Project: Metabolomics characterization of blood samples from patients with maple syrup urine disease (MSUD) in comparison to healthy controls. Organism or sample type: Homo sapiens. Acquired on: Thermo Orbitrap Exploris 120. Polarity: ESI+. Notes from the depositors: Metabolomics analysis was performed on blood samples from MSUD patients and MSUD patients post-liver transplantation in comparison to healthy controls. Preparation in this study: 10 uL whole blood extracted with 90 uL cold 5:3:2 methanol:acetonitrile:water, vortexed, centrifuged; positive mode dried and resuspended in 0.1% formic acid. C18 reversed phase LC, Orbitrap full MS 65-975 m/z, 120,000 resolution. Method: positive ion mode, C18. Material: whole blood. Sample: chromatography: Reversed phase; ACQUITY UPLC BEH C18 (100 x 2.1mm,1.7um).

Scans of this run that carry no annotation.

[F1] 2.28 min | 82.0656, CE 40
55.0547	6
62.0243	39
71.0295	100
80.0348	4

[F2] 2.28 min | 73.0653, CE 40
53.0192	3
53.0389	4
55.0183	5
55.0547	100
56.0498	6
56.0582	5
57.0337	4
58.0417	3
61.0108	16
62.0242	37
62.5249	5
62.9900	4
71.0295	85
71.5302	11
73.0651	40

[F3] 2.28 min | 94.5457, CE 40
62.0243	40
63.0229	7
67.0545	5
71.0295	100
72.0282	18
80.0347	4
82.0140	7

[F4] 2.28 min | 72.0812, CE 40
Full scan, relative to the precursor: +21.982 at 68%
53.0392	5
55.0183	3
55.0547	100
57.0578	12
61.0111	7
62.9902	2
72.0812	54

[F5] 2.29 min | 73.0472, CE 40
53.0392	4
55.0183	4
55.0547	100
56.0501	8
56.0580	8
57.0339	5
58.0421	4
61.0109	15
62.0242	40
62.5249	5
62.9901	4
71.0295	93
71.5302	14
73.0472	65

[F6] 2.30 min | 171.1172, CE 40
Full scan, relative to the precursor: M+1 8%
68.9826	2
69.9834	4
70.9801	5
86.9931	3
87.9940	7
88.9903	6
105.0031	2
106.0039	5
106.0730	2
107.0006	5
107.0789	3
124.1057	18
125.1120	100
126.1151	9
129.0202	4
130.0170	4
171.1174	6

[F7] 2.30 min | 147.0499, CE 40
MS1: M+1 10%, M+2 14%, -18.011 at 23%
84.0447	100
86.9932	79
91.0545	85

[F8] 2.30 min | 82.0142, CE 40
55.0547	5
62.0243	50
71.0295	100
80.0347	4
82.0141	13

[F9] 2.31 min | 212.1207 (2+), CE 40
69.0702	13
70.0655	100
80.1626	8
86.0967	45
99.5117	7
110.0242	10
110.0714	66
122.0710	9
132.5760	12
146.5699	8
166.0856	14
167.0914	16
195.0869	22
210.2552	7
241.8799	7
246.9929	8
374.1676	8
400.7746	8

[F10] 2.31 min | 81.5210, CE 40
56.9652	2
62.0243	45
71.0295	100
79.0545	6

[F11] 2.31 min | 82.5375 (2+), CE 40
55.0547	6
62.0242	43
62.5249	8
63.0229	5
71.0295	100
71.5301	18
72.0281	14
80.0346	4
100.0244	12

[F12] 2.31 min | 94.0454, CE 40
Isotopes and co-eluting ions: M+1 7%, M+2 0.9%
62.0242	42
63.0229	5
67.0547	4
71.0295	100
72.0281	14
80.0346	4
82.0141	6

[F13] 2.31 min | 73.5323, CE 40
53.0393	3
55.0547	99
56.0500	9
56.0581	8
57.0340	4
61.0109	14
62.0243	40
62.5251	8
62.9902	5
63.0229	3
71.0295	100
71.5300	17
72.0281	12

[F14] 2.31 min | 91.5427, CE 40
62.0246	4
65.0390	32
66.0217	4
71.0293	14
72.9373	14
73.0472	100
74.0471	5
82.0138	22

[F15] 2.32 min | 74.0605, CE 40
56.0500	4
56.0581	4
56.9653	4
57.0339	8
58.0290	2
62.0242	22
62.5249	4
63.0231	3
71.0295	61
71.5301	10
72.0282	10
74.0604	100

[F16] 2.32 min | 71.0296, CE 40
50.6966	3
53.0026	5
53.0392	4
55.0548	100
57.0578	27
62.0243	31
62.5247	7
66.4375	3
71.0295	95

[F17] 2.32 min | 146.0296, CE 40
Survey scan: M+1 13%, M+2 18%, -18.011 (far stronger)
68.9826	52
84.0813	48
86.9932	87
91.0544	100
105.0030	55
118.0408	54
119.0840	46

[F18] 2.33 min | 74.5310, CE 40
56.0501	33
56.0582	21
56.9653	36
57.0341	68
58.0295	21
62.5253	41
63.0229	43
71.0292	13
71.5302	100
72.0283	78

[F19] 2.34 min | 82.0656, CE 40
55.0548	6
62.0243	51
71.0295	100
80.0347	4

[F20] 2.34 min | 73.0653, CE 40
53.0391	2
55.0185	4
55.0547	94
56.0500	5
56.0583	6
57.0343	4
58.0414	3
61.0111	10
62.0243	39
62.5249	8
62.9900	3
71.0295	100
71.5300	14
73.0651	39

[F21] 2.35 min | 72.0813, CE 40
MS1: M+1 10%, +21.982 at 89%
53.0391	4
55.0184	4
55.0548	100
56.0498	2
57.0580	14
61.0110	8
62.9902	3
72.0812	57

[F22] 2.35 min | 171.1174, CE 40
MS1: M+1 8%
68.9825	2
69.9834	6
70.9802	6
86.9933	4
87.9939	8
88.9905	8
105.0031	2
106.0043	7
106.0731	3
107.0008	6
107.0792	3
111.0103	2
124.1059	18
125.1120	100
126.1150	8
129.0205	5
130.0166	4
148.0513	3
171.1169	6

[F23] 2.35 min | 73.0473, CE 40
55.0182	2
55.0547	76
56.0499	4
56.0580	4
57.0342	2
58.0421	3
61.0110	11
62.0243	33
62.5251	5
62.9903	4
71.0295	100
71.5303	13
73.0472	54

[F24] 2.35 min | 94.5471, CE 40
62.0243	43
63.0230	7
67.0547	4
71.0295	100
72.0281	17
80.0348	4
82.0143	8

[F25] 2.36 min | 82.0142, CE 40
55.0548	5
62.0243	52
71.0295	100
80.0347	3
82.0141	12

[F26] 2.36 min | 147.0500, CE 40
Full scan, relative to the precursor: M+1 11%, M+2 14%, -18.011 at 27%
84.0446	100
86.9924	71
91.0551	51
105.0033	58
105.0713	54
119.0499	63

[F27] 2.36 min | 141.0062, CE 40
55.0185	9
56.9428	77
58.9537	17
58.9981	19
72.9373	27
82.0139	14
82.1166	7
90.9475	12
95.0865	8
97.9689	15
99.9797	13
100.0244	9
113.9635	100
117.9901	21
131.9734	16
136.0004	11

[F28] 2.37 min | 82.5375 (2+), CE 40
55.0548	6
62.0243	46
62.5249	7
63.0230	5
71.0295	100
71.5301	18
72.0282	13
80.0347	4
82.5373	2
100.0245	13
101.0253	2

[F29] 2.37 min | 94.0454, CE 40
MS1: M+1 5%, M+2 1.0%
62.0243	43
63.0229	6
67.0547	3
71.0295	100
72.0282	12
80.0346	3
82.0142	8

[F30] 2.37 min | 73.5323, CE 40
53.0391	4
55.0548	67
56.0499	7
56.0581	6
57.0339	3
61.0108	10
62.0243	35
62.5251	7
62.9901	2
63.0229	3
71.0295	100
71.5301	16
72.0283	12

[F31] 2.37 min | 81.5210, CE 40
62.0243	49
71.0295	100
79.0547	5

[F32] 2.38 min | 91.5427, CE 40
56.9652	10
60.9747	5
61.0107	6
62.0239	6
65.0391	30
71.0294	18
72.9371	20
73.0472	100
74.0467	7
80.0368	6
82.0140	24
84.0106	5

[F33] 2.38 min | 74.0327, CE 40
56.0500	9
56.9654	4
57.0341	9
62.0243	38
62.5250	5
63.0231	7
71.0295	100
71.5302	17
72.0281	17

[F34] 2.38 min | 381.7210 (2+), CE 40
59.2416	5
70.0656	28
71.0602	6
84.0807	7
120.0809	38
229.8519	5
250.4778	6
280.0030	5
324.7010	9
373.2061	15
373.7083	10
381.7213	100

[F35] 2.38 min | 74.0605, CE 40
56.0501	5
56.0580	1
56.9653	3
57.0340	6
62.0243	26
62.5249	5
63.0230	3
71.0295	70
71.5300	13
72.0283	11
74.0604	100

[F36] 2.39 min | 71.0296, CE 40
53.0392	5
55.0184	4
55.0547	100
56.0504	4
57.0577	26
61.9083	4
62.0242	35
62.5250	7
63.0227	6
71.0295	96

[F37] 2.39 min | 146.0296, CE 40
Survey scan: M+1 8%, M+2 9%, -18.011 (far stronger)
86.9932	67
91.0544	100
100.0761	50
105.0038	79
119.0490	54

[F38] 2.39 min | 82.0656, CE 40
55.0548	4
62.0243	46
71.0295	100
80.0346	3

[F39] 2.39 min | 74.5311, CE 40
55.8872	8
56.0500	32
56.0579	9
56.9653	22
57.0340	50
58.0293	14
62.5253	41
62.9905	8
63.0232	28
71.5301	92
72.0282	100

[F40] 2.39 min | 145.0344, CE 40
68.9825	81
71.0493	29
86.9925	57
99.0303	26
99.0445	68
105.0031	25
117.0401	80
135.0492	35
145.0336	100

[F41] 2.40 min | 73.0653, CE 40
53.0390	3
55.0182	3
55.0547	72
56.0500	7
56.0580	7
58.0417	3
61.0108	12
62.0243	37
62.5250	5
62.9900	4
71.0295	100
71.5303	13
73.0651	31

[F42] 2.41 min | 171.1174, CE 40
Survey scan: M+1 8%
68.9824	3
69.9834	7
70.9802	6
86.9931	4
87.9937	11
88.9902	10
101.0259	2
102.0216	3
105.0034	4
106.0045	9
106.0732	2
107.0007	7
107.0788	4
111.0093	3
124.1057	18
125.1120	100
126.1149	8
129.0211	6
130.0167	6
148.0513	2
149.0480	2
171.1170	6

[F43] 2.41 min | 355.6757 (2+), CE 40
70.0655	100
73.0471	26
74.0602	12
83.0606	5
84.0808	7
86.0966	6
91.0580	14
110.0713	89
136.0610	43
141.1025	16
166.0601	9
169.0962	11
191.0637	6
239.1127	6
251.1490	16
282.6390	12
285.0069	15
311.1509	11
320.1577	65
320.6569	25
348.2017	5
355.6775	15

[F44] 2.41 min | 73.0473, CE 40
53.0392	3
55.0184	3
55.0547	69
56.0501	6
56.0582	6
57.0339	3
58.0420	4
61.0109	8
62.0242	46
62.5251	6
62.9902	3
71.0295	100
71.5301	13
73.0472	53

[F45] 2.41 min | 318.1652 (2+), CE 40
60.0454	7
70.0656	34
72.0808	17
81.9430	7
84.0805	14
86.0966	55
88.0397	11
110.0713	12
120.0809	100
129.1013	13
133.0602	11
141.1013	14
156.1020	14
201.1238	51
202.1276	11
215.4679	8
215.5082	8
229.1158	20
303.0645	10
309.6509	12
318.1665	23
426.5148	7

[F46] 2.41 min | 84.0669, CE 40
53.0030	3
56.0502	7
57.0343	2
63.0229	35
67.0550	3
72.0282	100
81.0339	5

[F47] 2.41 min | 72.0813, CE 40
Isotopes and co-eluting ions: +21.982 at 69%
53.0393	5
55.0183	4
55.0548	100
57.0579	13
58.0416	3
61.0109	8
62.9905	2
72.0812	54

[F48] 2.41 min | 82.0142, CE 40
55.0548	5
62.0243	54
71.0295	100
80.0349	3
82.0141	14

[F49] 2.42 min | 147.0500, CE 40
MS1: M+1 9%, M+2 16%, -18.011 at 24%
68.9824	67
70.9805	54
84.0447	68
84.0808	93
86.9926	100
91.0538	78
105.0028	53
119.0482	67

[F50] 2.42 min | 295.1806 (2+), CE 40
55.0549	10
60.0451	16
70.0655	44
72.0811	100
73.0858	7
80.1678	7
84.0809	44
86.0965	17
87.0558	8
88.0394	14
120.0808	26
127.0869	18
129.1013	11
130.0480	7
130.0866	14
142.0866	22
159.1130	25
187.1069	100
189.1597	10
215.1007	12
375.2582	97
376.2607	20

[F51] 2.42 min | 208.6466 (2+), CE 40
55.0549	15
68.2921	12
69.0709	15
70.0658	48
70.6193	14
72.0814	100
84.0453	33
84.0810	65
86.0965	88
96.0814	23
107.0498	20
129.1020	97
130.0861	26
133.3593	15
147.1122	64
149.0235	42
149.0593	100
150.0636	16
156.9750	38
184.9704	33
187.2728	15
260.2026	18

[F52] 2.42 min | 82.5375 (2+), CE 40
55.0547	6
62.0243	45
62.5250	8
63.0230	5
71.0295	100
71.5301	19
72.0281	13
80.0348	4
100.0245	12

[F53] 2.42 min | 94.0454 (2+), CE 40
62.0243	45
62.5250	8
63.0229	5
67.0546	3
71.0295	100
71.5302	17
72.0282	14
80.0348	4
82.0141	8
100.0244	6

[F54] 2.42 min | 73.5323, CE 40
53.0389	3
55.0182	2
55.0547	66
56.0501	7
56.0580	7
57.0339	4
61.0107	10
62.0243	41
62.5250	6
63.0230	4
71.0295	100
71.5299	14
72.0282	12

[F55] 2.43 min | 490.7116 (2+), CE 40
70.0655	18
84.0810	4
86.0963	4
87.0560	4
88.0394	4
115.0864	5
120.0807	100
121.0839	7
127.0500	5
129.1030	3
133.0607	13
173.0553	4
177.1018	61
178.1054	6
190.0821	3
205.0969	16
227.1127	5
481.7054	7
490.7123	9
587.2529	3
604.2737	6
776.3260	10

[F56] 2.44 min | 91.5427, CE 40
56.9653	10
65.0391	29
71.0293	20
72.9376	20
73.0472	100
74.0476	9
74.8742	5
82.0141	22

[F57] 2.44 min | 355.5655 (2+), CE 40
70.0655	79
73.0473	26
74.0602	9
84.0451	7
84.0808	9
86.0965	8
91.0573	12
110.0713	62
120.0803	6
136.0613	100
137.0638	7
141.1033	16
169.0961	7
251.1515	11
268.9774	6
282.6448	6
285.0079	16
311.1496	7
320.1586	42
320.6610	18
363.0648	6
461.0392	10

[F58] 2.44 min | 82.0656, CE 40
55.0547	7
62.0243	51
71.0295	100
80.0347	4

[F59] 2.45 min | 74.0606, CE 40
56.0501	5
56.0581	2
56.9652	3
57.0342	6
62.0244	22
62.5251	4
63.0230	2
71.0295	63
71.5303	11
72.0282	9
74.0604	100

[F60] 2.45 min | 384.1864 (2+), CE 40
70.0656	80
74.0606	11
83.0608	5
84.0446	5
84.0809	5
86.0962	6
101.0710	56
110.0713	85
129.0658	24
136.0615	5
166.0609	8
166.0938	6
183.1485	5
251.1503	9
252.0730	13
282.6431	12
311.1541	9
320.1582	100
320.6581	31
321.1591	6
348.2020	8
429.1715	5

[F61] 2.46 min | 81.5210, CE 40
62.0243	48
71.0295	100
79.0546	6

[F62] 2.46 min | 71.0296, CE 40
53.0025	6
53.0391	5
55.0186	4
55.0547	100
57.0578	28
59.3309	4
62.0243	27
63.0232	5
71.0295	88

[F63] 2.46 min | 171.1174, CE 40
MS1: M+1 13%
68.9828	4
69.9834	7
70.9801	7
83.0152	2
84.0116	3
86.9934	6
87.9938	12
88.9903	11
101.0253	2
105.0035	4
106.0043	10
107.0008	8
107.0792	4
111.0099	3
124.1058	18
125.1120	100
126.1154	7
129.0204	7
130.0166	7
148.0511	3
149.0489	2
171.1171	5
